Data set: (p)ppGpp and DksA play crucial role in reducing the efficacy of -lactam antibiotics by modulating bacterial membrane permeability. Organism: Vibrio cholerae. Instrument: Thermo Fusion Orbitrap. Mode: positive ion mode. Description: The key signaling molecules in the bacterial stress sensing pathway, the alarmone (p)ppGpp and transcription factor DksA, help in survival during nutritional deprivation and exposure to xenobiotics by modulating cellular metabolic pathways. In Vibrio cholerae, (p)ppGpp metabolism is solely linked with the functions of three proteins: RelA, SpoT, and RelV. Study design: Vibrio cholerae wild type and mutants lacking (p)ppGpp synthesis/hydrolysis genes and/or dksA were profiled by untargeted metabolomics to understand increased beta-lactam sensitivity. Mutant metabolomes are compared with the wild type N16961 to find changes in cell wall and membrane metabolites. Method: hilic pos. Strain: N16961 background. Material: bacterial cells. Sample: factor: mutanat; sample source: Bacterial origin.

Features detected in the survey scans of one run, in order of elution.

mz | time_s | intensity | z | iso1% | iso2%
299.0541 | 266 | 6.4e3 | - | - | -
484.2542 | 267 | 4.7e4 | - | - | -
334.6935 | 267 | 4.6e4 | - | - | -
338.6881 | 267 | 4.5e4 | - | - | -
244.7870 | 267 | 3.2e4 | - | - | -
680.4802 | 267 | 2.8e4 | - | - | -
363.7098 | 267 | 2.1e4 | - | - | -
488.5506 | 267 | 1.7e4 | - | - | -
716.5224 | 267 | 1.6e4 | - | - | -
546.5091 | 267 | 1.6e4 | - | - | -
482.5586 | 267 | 1.3e4 | - | - | -
373.8893 | 267 | 9.4e3 | - | - | -
564.3380 | 267 | 9.0e3 | - | - | -
376.6782 | 267 | 7.5e3 | - | - | -
189.0524 | 267 | 7.1e3 | - | - | -
320.1818 | 267 | 7.0e3 | - | - | -
224.7931 | 267 | 6.9e3 | - | - | -
124.0870 | 267 | 6.0e3 | - | - | -
323.2987 | 267 | 6.0e3 | - | - | -
444.4048 | 267 | 5.6e3 | - | - | -
98.0602 | 267 | 5.6e3 | - | - | -
402.2124 | 269 | 3.2e4 | - | - | -
412.6206 | 269 | 3.0e4 | - | - | -
486.5532 | 269 | 2.6e4 | - | - | -
544.5118 | 269 | 2.0e4 | - | - | -
392.6521 | 269 | 2.0e4 | - | - | -
298.0969 | 269 | 1.8e4 | - | - | -
347.7358 | 269 | 1.4e4 | - | - | -
398.6441 | 269 | 1.3e4 | - | - | -
109.0761 | 269 | 1.1e4 | - | - | -
439.6397 | 269 | 1.0e4 | - | - | -
632.4210 | 269 | 8.8e3 | - | - | -
448.2543 | 269 | 7.5e3 | - | - | -
94.9297 | 269 | 6.8e3 | - | - | -
604.4677 | 269 | 6.7e3 | - | - | -
282.2793 | 269 | 6.7e3 | - | - | -
569.5336 | 269 | 6.4e3 | - | - | -
587.5049 | 269 | 6.1e3 | - | - | -
499.5957 | 269 | 5.5e3 | - | - | -
219.1340 | 271 | 3.4e4 | - | - | -
410.6233 | 271 | 3.3e4 | - | - | -
470.5792 | 271 | 3.0e4 | - | - | -
484.5559 | 271 | 2.3e4 | - | - | -
472.5765 | 271 | 1.9e4 | - | - | -
466.5847 | 271 | 1.4e4 | - | - | -
620.4417 | 271 | 1.4e4 | - | - | -
246.1271 | 271 | 1.3e4 | - | - | -
562.4831 | 271 | 1.2e4 | - | - | -
224.0779 | 271 | 1.2e4 | - | - | -
692.3769 | 271 | 9.1e3 | - | - | -
172.8514 | 271 | 9.1e3 | - | - | -
511.5750 | 271 | 9.1e3 | - | - | -
326.1096 | 271 | 8.8e3 | - | - | -
456.6027 | 271 | 8.8e3 | - | - | -
138.0550 | 271 | 8.4e3 | - | - | -
622.4392 | 271 | 7.3e3 | - | - | -
375.8867 | 271 | 6.7e3 | - | - | -
564.4804 | 271 | 6.7e3 | - | - | -
391.8606 | 271 | 6.6e3 | - | - | -
268.8314 | 271 | 6.5e3 | - | - | -
139.1482 | 271 | 6.0e3 | - | - | -
205.0859 | 271 | 5.9e3 | - | - | -
468.5819 | 273 | 2.9e4 | - | - | -
361.1396 | 273 | 1.7e4 | - | - | -
234.0973 | 273 | 1.6e4 | - | - | -
315.9307 | 273 | 1.6e4 | - | - | -
378.1022 | 273 | 1.1e4 | - | - | -
636.4158 | 273 | 8.6e3 | - | - | -
450.6107 | 273 | 6.5e3 | - | - | -
153.1274 | 273 | 5.5e3 | - | - | -
180.1019 | 275 | 3.6e4 | - | - | -
299.9567 | 275 | 1.3e4 | - | - | -
149.0598 | 275 | 1.2e4 | - | - | -
364.0655 | 275 | 1.2e4 | - | - | -
717.5260 | 275 | 1.1e4 | - | - | -
485.8455 | 275 | 9.5e3 | - | - | -
451.1729 | 275 | 6.4e3 | - | - | -
139.0696 | 275 | 6.3e3 | - | - | -
229.1547 | 276 | 6.6e4 | - | - | -
103.0544 | 276 | 2.2e4 | - | - | -
290.1711 | 276 | 1.5e4 | - | - | -
226.0241 | 276 | 1.4e4 | - | - | -
557.7806 | 276 | 1.0e4 | - | - | -
409.2716 | 276 | 9.8e3 | - | - | -
468.0088 | 276 | 9.8e3 | - | - | -
279.8943 | 276 | 9.4e3 | - | - | -
555.7835 | 276 | 9.0e3 | - | - | -
252.1806 | 276 | 8.8e3 | - | - | -
131.0492 | 276 | 8.2e3 | - | - | -
434.9375 | 276 | 6.4e3 | - | - | -
548.5064 | 276 | 6.2e3 | - | - | -
333.9857 | 278 | 4.8e4 | 1 | 8 | 44
407.9183 | 278 | 3.4e4 | - | - | -
318.0118 | 278 | 2.3e4 | - | - | -
467.8743 | 278 | 1.7e4 | - | - | -
393.9416 | 278 | 1.2e4 | - | - | -
320.0090 | 278 | 1.1e4 | - | - | -
118.0652 | 278 | 1.1e4 | - | - | -
708.3508 | 278 | 7.5e3 | - | - | -
389.8633 | 278 | 7.5e3 | - | - | -
617.7366 | 278 | 7.2e3 | - | - | -
167.0833 | 278 | 6.8e3 | - | - | -
356.3524 | 278 | 6.6e3 | - | - | -
543.8042 | 278 | 6.4e3 | - | - | -
204.0867 | 280 | 6.2e4 | 1 | 10 | -
244.0792 | 280 | 4.8e4 | - | - | -
222.0973 | 280 | 3.5e4 | - | - | -
241.9981 | 280 | 3.4e4 | - | - | -
409.9156 | 280 | 3.3e4 | - | - | -
297.0583 | 280 | 3.2e4 | - | - | -
96.9219 | 280 | 2.6e4 | - | - | -
483.8482 | 280 | 2.2e4 | - | - | -
481.8509 | 280 | 1.7e4 | - | - | -
542.5145 | 280 | 1.4e4 | - | - | -
465.8770 | 280 | 1.4e4 | - | - | -
186.0761 | 280 | 1.2e4 | - | - | -
631.7133 | 280 | 1.1e4 | - | - | -
246.1449 | 280 | 1.1e4 | - | - | -
317.9281 | 280 | 9.9e3 | - | - | -
633.7107 | 280 | 9.4e3 | - | - | -
615.7397 | 280 | 9.2e3 | - | - | -
694.3743 | 280 | 8.9e3 | - | - | -
559.7780 | 280 | 8.9e3 | - | - | -
541.8068 | 280 | 8.4e3 | - | - | -
175.0900 | 280 | 8.3e3 | - | - | -
530.5351 | 280 | 7.3e3 | - | - | -
493.6037 | 280 | 7.2e3 | - | - | -
613.7422 | 280 | 6.3e3 | - | - | -
301.9542 | 280 | 6.0e3 | - | - | -
690.3799 | 280 | 5.9e3 | - | - | -
354.9417 | 280 | 5.7e3 | - | - | -
473.2648 | 282 | 6.7e4 | - | - | -
208.0137 | 282 | 3.7e4 | - | - | -
391.9444 | 282 | 1.6e4 | - | - | -
454.6052 | 282 | 1.6e4 | - | - | -
560.4858 | 282 | 1.6e4 | - | - | -
618.4444 | 282 | 1.3e4 | - | - | -
558.4885 | 282 | 1.1e4 | - | - | -
192.0398 | 282 | 1.1e4 | - | - | -
634.4183 | 282 | 1.1e4 | - | - | -
490.5481 | 282 | 9.2e3 | - | - | -
525.2809 | 282 | 8.4e3 | - | - | -
526.5405 | 282 | 7.7e3 | - | - | -
255.2431 | 282 | 7.5e3 | - | - | -
602.4705 | 282 | 7.1e3 | - | - | -
676.4030 | 282 | 6.5e3 | - | - | -
210.0118 | 282 | 6.4e3 | - | - | -
540.5172 | 282 | 6.1e3 | - | - | -
188.0706 | 283 | 4.5e4 | 1 | 16 | -
184.1332 | 283 | 3.4e4 | - | - | -
688.4911 | 283 | 1.7e4 | - | - | -
721.5069 | 283 | 1.5e4 | - | - | -
230.1581 | 283 | 1.0e4 | - | - | -
219.0266 | 283 | 8.5e3 | - | - | -
102.0340 | 283 | 5.9e3 | - | - | -
701.4095 | 283 | 5.6e3 | - | - | -
360.9948 | 285 | 4.5e4 | - | - | -
691.5105 | 285 | 1.3e4 | - | - | -
157.0761 | 285 | 1.3e4 | - | - | -
307.0649 | 285 | 1.3e4 | - | - | -
334.1762 | 285 | 1.3e4 | - | - | -
345.0210 | 285 | 1.0e4 | - | - | -
217.1183 | 285 | 9.5e3 | - | - | -
366.8918 | 285 | 8.6e3 | - | - | -
434.9276 | 285 | 8.5e3 | - | - | -
425.2760 | 285 | 8.2e3 | - | - | -
368.8891 | 285 | 6.8e3 | - | - | -
759.2217 | 285 | 6.8e3 | - | - | -
153.0408 | 287 | 6.8e4 | - | - | -
159.0917 | 287 | 4.1e4 | 1 | 11 | -
545.8499 | 287 | 4.0e4 | - | - | -
144.0656 | 287 | 2.2e4 | - | - | -
460.9625 | 287 | 1.9e4 | - | - | -
619.7826 | 287 | 1.8e4 | - | - | -
471.9173 | 287 | 1.8e4 | - | - | -
396.9908 | 287 | 1.6e4 | - | - | -
621.7799 | 287 | 1.3e4 | - | - | -
617.7853 | 287 | 1.2e4 | - | - | -
507.8760 | 287 | 9.2e3 | - | - | -
302.1499 | 287 | 8.3e3 | - | - | -
189.1234 | 287 | 6.0e3 | - | - | -
553.3690 | 287 | 5.4e3 | - | - | -
225.1234 | 287 | 5.3e3 | - | - | -
423.0065 | 289 | 1.9e4 | - | - | -
453.9461 | 289 | 1.2e4 | - | - | -
419.9669 | 289 | 8.8e3 | - | - | -
455.9434 | 289 | 8.1e3 | - | - | -
362.0088 | 290 | 2.0e4 | - | - | -
276.1555 | 290 | 1.5e4 | - | - | -
158.0839 | 290 | 1.3e4 | - | - | -
313.0893 | 290 | 1.2e4 | - | - | -
314.0732 | 290 | 9.7e3 | - | - | -
130.0652 | 290 | 9.2e3 | - | - | -
444.9883 | 290 | 7.8e3 | - | - | -
780.0305 | 290 | 7.3e3 | - | - | -
283.0912 | 292 | 6.1e4 | - | - | -
320.0393 | 292 | 3.5e4 | - | - | -
298.0782 | 292 | 2.2e4 | - | - | -
338.0499 | 292 | 1.6e4 | - | - | -
182.1176 | 292 | 1.3e4 | - | - | -
284.1579 | 292 | 1.3e4 | - | - | -
706.0981 | 292 | 9.8e3 | - | - | -
284.0546 | 292 | 9.3e3 | - | - | -
270.0832 | 292 | 8.5e3 | - | - | -
207.1591 | 292 | 5.7e3 | - | - | -
627.1285 | 294 | 6.0e4 | 1 | 22 | -
184.0465 | 294 | 2.8e4 | - | - | -
850.2821 | 294 | 1.8e4 | - | - | -
135.0302 | 294 | 1.8e4 | - | - | -
282.8308 | 294 | 1.4e4 | - | - | -
285.3760 | 294 | 1.4e4 | - | - | -
286.0782 | 294 | 1.4e4 | - | - | -
665.1025 | 294 | 1.1e4 | - | - | -
598.1965 | 294 | 8.1e3 | - | - | -
329.0840 | 294 | 7.7e3 | - | - | -
284.0490 | 294 | 7.1e3 | - | - | -
321.0471 | 294 | 7.1e3 | - | - | -
110.0350 | 294 | 7.1e3 | - | - | -
681.0587 | 294 | 6.8e3 | - | - | -
407.0325 | 294 | 6.4e3 | - | - | -
583.1858 | 294 | 6.3e3 | - | - | -
683.0748 | 294 | 6.2e3 | - | - | -
330.1044 | 294 | 5.7e3 | - | - | -
282.0834 | 296 | 6.8e4 | 1 | 12 | -
300.0939 | 296 | 6.4e4 | 1 | 14 | -
323.0521 | 296 | 5.5e4 | - | - | -
153.0538 | 296 | 4.2e4 | - | - | -
183.0626 | 296 | 3.6e4 | - | - | -
288.0938 | 296 | 3.0e4 | - | - | -
962.1708 | 296 | 2.8e4 | 1 | 29 | 52
315.1048 | 296 | 2.8e4 | - | - | -
663.1051 | 296 | 2.6e4 | - | - | -
316.0888 | 296 | 2.1e4 | - | - | -
299.1100 | 296 | 2.0e4 | - | - | -
566.1831 | 296 | 1.8e4 | - | - | -
888.2381 | 296 | 1.7e4 | 1 | 54 | -
565.1750 | 296 | 1.6e4 | - | - | -
810.9706 | 296 | 1.4e4 | - | - | -
382.0671 | 296 | 1.2e4 | - | - | -
946.1969 | 296 | 1.1e4 | - | - | -
202.1438 | 296 | 1.0e4 | - | - | -
281.0996 | 296 | 9.5e3 | - | - | -
283.8186 | 296 | 8.7e3 | 3 | 84 | -
289.1254 | 296 | 8.3e3 | - | - | -
175.0714 | 296 | 8.3e3 | - | - | -
814.9649 | 296 | 8.2e3 | - | - | -
168.0516 | 296 | 8.1e3 | - | - | -
102.0663 | 296 | 7.6e3 | - | - | -
621.1412 | 296 | 7.5e3 | - | - | -
304.0888 | 296 | 6.1e3 | - | - | -
753.0116 | 298 | 6.1e4 | 1 | 27 | 84
272.0990 | 298 | 4.1e4 | 1 | 12 | -
184.1332 | 298 | 4.0e4 | - | - | -
737.0377 | 298 | 3.4e4 | 1 | 31 | 79
156.0517 | 298 | 2.0e4 | - | - | -
757.0060 | 298 | 1.8e4 | - | - | -
331.0999 | 298 | 1.2e4 | - | - | -
830.9387 | 298 | 1.2e4 | - | - | -
151.0490 | 298 | 1.1e4 | - | - | -
358.0994 | 298 | 1.1e4 | - | - | -
399.9829 | 298 | 9.2e3 | - | - | -
343.1479 | 298 | 9.2e3 | - | - | -
334.0994 | 298 | 8.7e3 | - | - | -
245.0881 | 298 | 8.5e3 | - | - | -
113.0459 | 298 | 7.8e3 | - | - | -
741.0328 | 298 | 7.2e3 | - | - | -
103.0615 | 298 | 5.9e3 | - | - | -
332.0837 | 298 | 5.7e3 | - | - | -
227.0429 | 299 | 6.3e4 | - | - | -
397.9849 | 299 | 5.7e4 | - | - | -
344.0368 | 299 | 3.5e4 | - | - | -
189.0870 | 299 | 2.6e4 | - | - | -
826.9443 | 299 | 2.2e4 | 1 | 25 | 110
812.9673 | 299 | 1.8e4 | - | - | -
902.8745 | 299 | 1.3e4 | - | - | -
337.0658 | 299 | 8.1e3 | - | - | -
473.9148 | 299 | 7.1e3 | - | - | -
273.0829 | 299 | 6.7e3 | - | - | -
721.0637 | 299 | 6.4e3 | - | - | -
433.9434 | 301 | 7.6e4 | 1 | 10 | 54
380.0135 | 301 | 5.8e4 | 1 | 13 | 42
194.9457 | 301 | 4.2e4 | - | - | -
203.1390 | 301 | 3.2e4 | - | - | -
529.8759 | 301 | 2.7e4 | - | - | -
469.9200 | 301 | 2.3e4 | - | - | -
527.8787 | 301 | 2.2e4 | - | - | -
417.9694 | 301 | 2.0e4 | - | - | -
234.0973 | 301 | 1.8e4 | - | - | -
478.0376 | 301 | 1.7e4 | - | - | -
547.8472 | 301 | 1.6e4 | - | - | -
535.9961 | 301 | 1.3e4 | - | - | -
515.9931 | 301 | 1.3e4 | - | - | -
182.0812 | 301 | 1.2e4 | - | - | -
500.0192 | 301 | 1.1e4 | - | - | -
900.8769 | 301 | 1.0e4 | - | - | -
531.8733 | 301 | 1.0e4 | - | - | -
178.9717 | 301 | 1.0e4 | - | - | -
509.8733 | 301 | 8.7e3 | - | - | -
904.8713 | 301 | 7.0e3 | - | - | -
202.1801 | 303 | 8.5e4 | 1 | 12 | -
269.0881 | 303 | 8.5e4 | - | - | -
175.0017 | 303 | 6.3e4 | - | - | -
314.2075 | 303 | 3.9e4 | 1 | 19 | -
276.1079 | 303 | 3.6e4 | - | - | -
752.9287 | 303 | 3.5e4 | - | - | -
204.0867 | 303 | 3.3e4 | - | - | -
543.8526 | 303 | 3.0e4 | - | - | -
775.8550 | 303 | 2.8e4 | - | - | -
735.9937 | 303 | 2.6e4 | - | - | -
733.9963 | 303 | 2.6e4 | - | - | -
314.0638 | 303 | 2.5e4 | - | - | -
731.9991 | 303 | 2.3e4 | - | - | -
302.1963 | 303 | 2.2e4 | - | - | -
268.1041 | 303 | 2.0e4 | - | - | -
619.7825 | 303 | 2.0e4 | - | - | -
779.8495 | 303 | 1.8e4 | - | - | -
146.1176 | 303 | 1.7e4 | - | - | -
327.1411 | 303 | 1.5e4 | - | - | -
603.8087 | 303 | 1.4e4 | - | - | -
601.8113 | 303 | 1.3e4 | - | - | -
693.7151 | 303 | 1.3e4 | - | - | -
621.7798 | 303 | 1.2e4 | - | - | -
116.0529 | 303 | 1.2e4 | - | - | -
677.7412 | 303 | 1.1e4 | - | - | -
104.0707 | 303 | 7.6e3 | - | - | -
679.7386 | 303 | 7.5e3 | - | - | -
409.9158 | 303 | 6.4e3 | - | - | -
166.1227 | 305 | 3.8e4 | - | - | -
232.9015 | 305 | 2.3e4 | - | - | -
306.8341 | 305 | 2.0e4 | - | - | -
268.8783 | 305 | 1.7e4 | - | - | -
81.0530 | 305 | 1.6e4 | - | - | -
290.8603 | 305 | 1.5e4 | - | - | -
216.9276 | 305 | 1.4e4 | - | - | -
333.9857 | 305 | 1.4e4 | - | - | -
407.9184 | 305 | 1.2e4 | - | - | -
192.1747 | 305 | 1.0e4 | - | - | -
306.2429 | 305 | 7.5e3 | - | - | -
318.0117 | 305 | 7.1e3 | - | - | -
226.1801 | 305 | 7.0e3 | - | - | -
662.4757 | 305 | 6.8e3 | - | - | -
338.1477 | 305 | 6.1e3 | - | - | -
376.2595 | 306 | 4.9e4 | 1 | 25 | -
434.3126 | 306 | 4.2e4 | - | - | -
754.9259 | 306 | 3.0e4 | - | - | -
414.2153 | 306 | 2.9e4 | - | - | -
777.8524 | 306 | 2.5e4 | - | - | -
167.0815 | 306 | 2.2e4 | - | - | -
794.7874 | 306 | 2.2e4 | - | - | -
342.0867 | 306 | 2.0e4 | - | - | -
460.2694 | 306 | 2.0e4 | - | - | -
242.2843 | 306 | 2.0e4 | - | - | -
798.7815 | 306 | 1.8e4 | - | - | -
817.7139 | 306 | 1.8e4 | - | - | -
800.7787 | 306 | 1.7e4 | - | - | -
842.6380 | 306 | 9.4e3 | - | - | -
799.7427 | 306 | 9.4e3 | - | - | -
122.0965 | 306 | 8.8e3 | - | - | -
689.4947 | 306 | 8.5e3 | - | - | -
327.1300 | 306 | 7.0e3 | - | - | -
784.8050 | 306 | 6.9e3 | - | - | -
98.0601 | 306 | 5.9e3 | - | - | -
289.2374 | 306 | 5.3e3 | - | - | -
167.1179 | 308 | 3.8e4 | - | - | -
100.1122 | 308 | 1.8e4 | - | - | -
316.3092 | 308 | 1.7e4 | - | - | -
840.6403 | 308 | 1.4e4 | - | - | -
815.7168 | 308 | 1.3e4 | - | - | -
247.0939 | 308 | 1.2e4 | - | - | -
836.6463 | 308 | 1.1e4 | - | - | -
822.6695 | 308 | 1.1e4 | - | - | -
821.7084 | 308 | 1.0e4 | - | - | -
859.5726 | 308 | 9.8e3 | - | - | -
172.8513 | 308 | 9.7e3 | - | - | -
394.1975 | 308 | 8.7e3 | - | - | -
236.1573 | 308 | 7.2e3 | - | - | -
362.9740 | 308 | 5.7e3 | - | - | -
114.8939 | 310 | 5.7e4 | - | - | -
300.1918 | 310 | 4.4e4 | 1 | 18 | -
96.9219 | 310 | 2.8e4 | - | - | -
117.1387 | 310 | 2.4e4 | - | - | -
116.8910 | 310 | 2.3e4 | - | - | -
838.6432 | 310 | 1.5e4 | - | - | -
861.5698 | 310 | 1.3e4 | - | - | -
864.5280 | 310 | 1.0e4 | - | - | -
296.7286 | 310 | 8.2e3 | - | - | -
847.5932 | 310 | 7.5e3 | - | - | -
323.2986 | 310 | 7.4e3 | - | - | -
205.0859 | 310 | 6.8e3 | - | - | -
903.4292 | 310 | 5.3e3 | - | - | -
159.1128 | 312 | 5.8e4 | - | - | -
186.8283 | 312 | 3.4e4 | - | - | -
141.1023 | 312 | 3.3e4 | - | - | -
144.1020 | 312 | 2.7e4 | - | - | -
188.8252 | 312 | 2.2e4 | - | - | -
361.2082 | 312 | 1.7e4 | - | - | -
472.3494 | 312 | 1.3e4 | - | - | -
134.1176 | 312 | 1.2e4 | - | - | -
866.5249 | 312 | 9.8e3 | - | - | -
843.5987 | 312 | 9.6e3 | - | - | -
